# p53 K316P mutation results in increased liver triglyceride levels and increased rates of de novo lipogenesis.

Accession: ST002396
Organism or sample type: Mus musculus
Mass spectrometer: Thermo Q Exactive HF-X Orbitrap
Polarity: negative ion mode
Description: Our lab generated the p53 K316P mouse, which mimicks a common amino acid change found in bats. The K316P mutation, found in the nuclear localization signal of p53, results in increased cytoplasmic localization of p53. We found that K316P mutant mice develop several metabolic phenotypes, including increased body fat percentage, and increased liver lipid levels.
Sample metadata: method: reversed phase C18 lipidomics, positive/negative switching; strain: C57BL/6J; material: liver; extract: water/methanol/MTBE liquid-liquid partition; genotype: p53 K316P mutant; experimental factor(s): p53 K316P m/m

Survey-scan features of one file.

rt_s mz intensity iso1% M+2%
618 775.5493 3.0e6 - -
618 1452.8606 1.7e6 102 43
619 788.5827 5.3e6 46 -
619 814.5981 2.7e6 64 -
619 728.5614 2.5e6 38 -
619 1427.8482 1.9e6 - -
620 913.5827 1.6e7 53 -
620 872.6049 2.9e6 - -
622 816.5555 2.1e7 56 -
622 858.5277 5.2e6 46 -
622 843.5967 2.6e6 - -
622 1624.1354 1.7e6 - -
622 776.5572 1.7e6 - -
622 898.6207 1.5e6 - -
623 1582.0853 1.0e7 - -
624 790.5405 3.9e8 51 14
624 778.5616 1.3e8 48 12
624 718.5401 5.1e7 40 12
624 880.6079 3.7e7 53 17
624 1550.1166 3.1e7 116 53
624 1524.1018 1.4e7 91 52
624 820.5876 1.1e7 45 15
624 1626.1465 4.8e6 79 47
624 1512.1209 3.5e6 68 -
624 923.5836 1.9e6 - -
625 1600.1324 4.7e7 102 59
625 1588.1534 3.1e7 97 -
625 1538.1377 1.7e7 92 61
625 1690.1990 7.7e6 95 39
625 281.2485 2.6e6 - -
627 854.5928 7.5e8 52 15
627 794.5719 2.2e8 54 15
627 1614.1690 1.2e8 101 -
627 1664.1857 8.3e7 106 58
627 728.5247 3.1e6 37 -
627 745.5000 2.0e6 - -
627 1556.1466 1.4e6 - -
628 804.5772 5.0e8 49 14
628 744.5560 1.7e8 45 13
628 1564.1536 5.8e7 84 44
628 698.5134 4.1e6 - -
628 1682.1590 2.3e6 76 -
628 844.5628 1.8e6 54 -
628 480.3098 1.4e6 - -
629 922.5802 3.6e6 - -
629 872.5649 2.5e6 - -
631 582.5109 6.1e6 - -
632 857.6062 2.8e7 29 -
632 1590.1658 1.9e7 92 44
632 775.5985 1.8e7 48 -
632 715.5770 1.5e7 45 -
632 913.5826 1.1e7 57 -
632 797.5862 8.3e6 - -
632 748.5302 5.5e6 39 -
632 863.5666 2.0e6 - -
633 1640.1863 2.0e7 109 -
633 892.6074 2.9e6 - -
633 827.6300 1.6e6 - -
635 830.5930 1.1e9 50 14
635 770.5715 4.0e8 49 13
635 1616.1846 2.0e8 103 56
635 898.5814 6.1e6 54 -
635 830.1610 5.9e6 - -
635 820.5623 3.9e6 47 -
635 831.0463 3.7e6 - -
635 1684.1740 3.6e6 - -
635 279.2329 3.1e6 - -
635 1606.1569 1.7e6 - -
635 508.3413 1.7e6 - -
637 1552.1325 1.9e8 95 49
637 792.5551 4.0e7 57 -
637 218.7295 4.0e6 - -
637 1502.1162 3.6e6 83 -
638 303.2330 8.8e6 27 -
638 1576.1312 8.1e6 71 -
638 1560.0998 8.1e6 118 67
638 1527.1214 5.7e6 - -
638 480.3094 5.1e6 - -
638 283.2642 4.6e6 - -
640 766.5403 1.8e9 49 13
640 1534.0859 2.4e8 99 50
640 716.5246 3.5e7 46 -
640 766.1525 1.1e7 48 -
640 1484.0704 1.0e7 102 -
640 766.9467 7.0e6 53 -
640 766.9055 3.6e6 - -
640 813.5436 1.6e6 - -
641 834.5276 1.3e7 50 21
641 1556.0549 6.2e6 117 65
642 880.6088 2.0e7 53 -
642 581.5268 1.0e7 36 -
642 1602.1472 5.4e6 - -
642 1604.1584 4.4e6 74 -
642 838.5612 4.0e6 54 -
642 826.5612 1.5e6 - -
643 1578.1487 3.0e7 106 63
643 820.5886 6.0e6 52 -
643 883.6264 4.1e6 - -
643 1647.1385 1.7e6 - -
643 1667.2097 1.7e6 - -
